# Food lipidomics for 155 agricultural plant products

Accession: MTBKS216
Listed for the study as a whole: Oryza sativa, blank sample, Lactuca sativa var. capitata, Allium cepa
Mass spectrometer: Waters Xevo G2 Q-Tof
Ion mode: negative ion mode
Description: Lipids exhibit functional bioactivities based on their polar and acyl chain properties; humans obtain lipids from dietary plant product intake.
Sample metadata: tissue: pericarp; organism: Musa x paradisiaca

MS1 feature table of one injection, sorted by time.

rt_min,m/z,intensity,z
8.40,322.717,5.2e2,-
8.40,697.494,4.3e2,-
8.40,159.981,2.1e2,-
8.41,146.963,4.4e2,-
8.42,695.462,4.4e2,1
8.42,102.931,1.8e2,-
8.42,182.834,2.1e2,-
8.43,107.025,2.3e2,-
8.43,160.844,2.0e2,-
8.43,322.710,6.1e2,-
8.43,1000.822,4.1e2,-
8.44,320.715,4.5e2,-
8.44,672.456,5.2e2,-
8.44,732.440,3.4e2,-
8.45,146.968,3.9e2,-
8.45,187.940,1.9e2,-
8.45,219.845,6.0e2,-
8.45,146.964,1.8e2,-
8.46,762.727,3.2e2,-
8.46,189.861,2.8e2,-
8.46,157.933,2.6e2,-
8.46,110.039,2.5e2,-
8.46,121.042,2.5e2,-
8.46,286.754,2.3e2,-
8.46,124.052,4.9e2,-
8.46,839.733,3.1e2,-
8.47,695.462,4.9e2,-
8.47,696.465,4.0e2,-
8.47,142.885,3.8e2,-
8.47,106.039,2.1e2,-
8.47,159.981,2.0e2,-
8.48,144.886,3.7e2,-
8.48,144.883,4.2e2,-
8.48,694.447,3.7e2,-
8.49,693.452,5.4e2,-
8.49,300.205,5.0e2,-
8.49,199.808,4.6e2,-
8.49,123.055,2.8e2,-
8.49,320.718,3.4e2,-
8.49,106.045,2.9e2,-
8.50,324.716,3.6e2,-
8.50,697.484,3.1e2,-
8.50,756.448,2.8e2,-
8.50,121.036,2.4e2,-
8.50,164.838,2.0e2,-
8.51,136.052,2.9e2,-
8.51,672.468,4.7e2,-
8.51,221.839,3.1e2,-
8.52,322.714,4.9e2,-
8.52,670.440,2.9e2,-
8.52,142.882,4.2e2,-
8.53,221.845,4.1e2,-
8.53,150.066,2.6e2,-
8.54,142.875,4.5e2,-
8.54,182.839,4.0e2,-
8.54,187.941,2.3e2,-
8.55,754.439,3.6e2,-
8.55,255.821,2.1e2,-
8.56,324.707,4.0e2,-
8.56,101.934,3.7e2,-
8.56,293.177,2.5e2,-
8.56,119.946,2.0e2,-
8.56,697.474,1.8e2,-
8.56,320.717,4.1e2,-
8.56,120.057,3.7e2,-
8.56,300.204,3.0e2,-
8.57,691.432,2.6e2,-
8.57,286.757,2.5e2,-
8.57,245.951,1.9e2,-
8.58,732.448,2.9e2,-
8.58,261.891,2.9e2,-
8.58,756.455,2.8e2,-
8.59,322.716,4.5e2,-
8.59,320.721,2.2e2,-
8.59,148.051,3.8e2,-
8.59,699.498,3.6e2,-
8.59,756.433,2.6e2,-
8.59,199.807,2.6e2,-
8.59,758.459,2.3e2,-
8.60,199.803,3.3e2,-
8.60,734.449,2.4e2,-
8.61,221.844,6.9e2,-
8.61,729.419,2.1e2,-
8.61,695.473,6.5e2,1
8.62,299.200,8.2e2,-
8.62,223.841,2.7e2,-
8.62,187.943,2.1e2,-
8.63,320.717,2.8e2,-
8.63,160.839,2.3e2,-
8.63,162.840,2.2e2,-
8.64,697.485,3.9e2,-
8.64,673.491,2.8e2,-
8.64,138.020,2.4e2,-
8.64,119.947,2.8e2,-
8.64,159.978,2.3e2,-
8.65,670.449,3.0e2,-
8.65,204.936,2.5e2,-
8.65,124.052,1.8e2,-
8.65,670.460,4.6e2,-
8.66,195.812,5.5e2,-
